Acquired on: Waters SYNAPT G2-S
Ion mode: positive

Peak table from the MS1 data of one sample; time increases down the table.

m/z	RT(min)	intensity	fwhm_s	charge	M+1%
200.142	10.91	3.7e2	25	-	-
192.993	10.91	3.6e2	16	-	-
332.741	10.95	5.3e2	20	-	-
419.316	10.95	4.4e2	25	-	-
427.310	10.95	4.4e2	17	-	-
251.019	10.95	4.2e2	17	-	-
236.668	10.95	3.4e2	16	-	-
354.756	10.95	3.4e2	15	-	-
292.218	11.00	7.3e2	42	-	-
196.141	11.00	7.2e2	95	-	-
197.125	11.00	6.1e2	67	-	-
391.794	11.00	6.0e2	45	-	-
353.095	11.00	4.4e2	25	-	-
239.015	11.00	4.4e2	87	-	-
449.840	11.04	7.0e2	34	-	-
353.328	11.04	6.3e2	21	-	-
186.179	11.04	6.3e2	53	-	-
491.476	11.04	5.9e2	41	-	-
151.652	11.04	5.6e2	53	-	-
187.139	11.04	4.9e2	27	-	-
513.339	11.04	4.8e2	36	-	-
312.721	11.04	4.7e2	40	-	-
335.257	11.04	3.8e2	17	-	-
308.152	11.07	6.5e2	90	-	-
207.699	11.07	5.2e2	39	-	-
356.777	11.07	3.8e2	18	-	-
242.226	11.10	7.0e2	49	-	-
492.877	11.10	6.4e2	16	-	-
291.226	11.10	6.3e2	66	-	-
314.242	11.10	5.8e2	30	-	-
641.454	11.10	4.8e2	41	-	-
448.831	11.10	4.8e2	38	-	-
471.353	11.10	4.7e2	15	-	-
684.495	11.10	4.4e2	18	-	-
349.270	11.10	3.5e2	22	-	-
357.617	11.13	6.6e2	12	-	-
344.322	11.13	6.6e2	29	-	-
270.698	11.13	6.6e2	102	-	-
386.357	11.13	6.4e2	33	-	-
363.782	11.13	6.2e2	31	-	-
300.905	11.13	5.7e2	14	-	-
534.516	11.13	5.5e2	20	-	-
337.266	11.13	5.4e2	17	-	-
208.656	11.13	5.3e2	51	-	-
294.907	11.13	5.3e2	27	-	-
239.181	11.13	5.1e2	86	-	-
484.388	11.13	5.1e2	28	-	-
121.619	11.13	4.6e2	14	-	-
333.235	11.13	4.5e2	50	-	-
248.187	11.13	4.3e2	23	-	-
317.076	11.13	4.2e2	33	-	-
312.746	11.13	3.9e2	29	-	-
205.083	11.13	3.8e2	38	-	-
178.057	11.13	3.8e2	38	-	-
217.661	11.17	6.5e2	94	-	-
514.905	11.17	6.3e2	18	-	-
236.671	11.17	5.5e2	39	-	-
427.059	11.17	4.9e2	14	-	-
225.225	11.17	4.3e2	36	-	-
431.411	11.17	4.1e2	44	-	-
491.869	11.17	3.5e2	20	-	-
314.247	11.18	7.0e2	31	3	91
385.300	11.18	6.5e2	39	-	-
328.927	11.18	6.2e2	19	-	-
471.361	11.18	5.6e2	36	-	-
474.328	11.18	5.3e2	21	-	-
440.295	11.18	4.8e2	8	-	-
406.821	11.18	4.6e2	22	-	-
320.741	11.18	4.4e2	24	-	-
309.246	11.18	4.4e2	22	-	-
316.255	11.18	4.2e2	18	-	-
387.361	11.18	3.8e2	28	-	-
515.368	11.24	6.8e2	31	-	-
371.961	11.24	6.6e2	20	-	-
374.849	11.24	6.4e2	18	-	-
454.306	11.24	5.0e2	75	-	-
321.733	11.24	4.9e2	17	-	-
322.922	11.24	4.8e2	44	-	-
299.901	11.24	4.8e2	37	-	-
328.306	11.24	4.4e2	68	-	-
514.404	11.24	4.2e2	35	-	-
462.356	11.24	4.0e2	18	-	-
308.916	11.27	7.0e2	52	-	-
332.827	11.27	6.9e2	33	-	-
365.959	11.27	6.1e2	20	-	-
335.261	11.27	4.7e2	31	-	-
280.224	11.27	4.6e2	16	-	-
265.878	11.27	4.5e2	16	-	-
406.232	11.27	4.3e2	53	-	-
492.886	11.27	4.3e2	21	-	-
187.138	11.27	4.0e2	12	-	-
323.170	11.30	7.1e2	47	-	-
598.416	11.30	7.1e2	61	-	-
280.894	11.30	6.9e2	31	-	-
344.772	11.30	6.8e2	22	-	-
230.668	11.30	5.8e2	72	-	-
462.869	11.30	4.9e2	37	-	-
309.251	11.34	6.9e2	35	-	-
728.564	11.34	6.0e2	42	-	-
364.773	11.34	5.7e2	30	-	-
